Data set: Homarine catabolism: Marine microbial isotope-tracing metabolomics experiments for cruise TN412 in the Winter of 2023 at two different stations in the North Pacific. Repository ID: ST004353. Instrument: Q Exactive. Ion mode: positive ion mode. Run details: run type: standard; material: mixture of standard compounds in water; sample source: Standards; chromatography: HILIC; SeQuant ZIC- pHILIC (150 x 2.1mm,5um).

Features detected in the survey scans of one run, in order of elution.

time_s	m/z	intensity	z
790	275.036	5.6e4	-
790	191.067	3.5e4	-
791	173.021	2.7e5	-
791	140.011	4.7e4	-
791	128.082	2.6e4	-
792	258.127	2.7e4	-
793	124.038	9.6e4	-
793	317.024	2.7e4	-
794	95.050	1.1e5	-
794	60.058	4.5e4	-
795	96.045	3.8e4	-
795	83.039	2.6e4	-
795	115.076	2.6e4	-
796	140.997	6.2e4	-
796	264.976	3.5e4	-
797	625.116	1.5e5	1
797	122.024	1.4e5	-
797	311.996	5.3e4	-
797	213.087	4.5e4	-
797	98.978	3.1e4	-
797	186.076	3.1e4	-
798	288.029	1.9e5	-
798	630.058	1.3e5	1
798	204.087	9.4e4	-
798	138.055	6.6e4	-
798	185.056	5.5e4	-
798	270.969	4.2e4	-
798	313.993	3.6e4	-
799	112.040	2.4e5	-
799	117.045	2.1e5	-
799	140.034	1.7e5	-
799	169.026	4.3e4	-
799	60.058	3.5e4	-
799	223.987	3.5e4	-
799	353.936	3.5e4	-
799	272.052	3.1e4	-
799	90.034	3.0e4	-
799	190.011	2.7e4	-
799	213.094	2.6e4	-
800	135.055	1.0e5	-
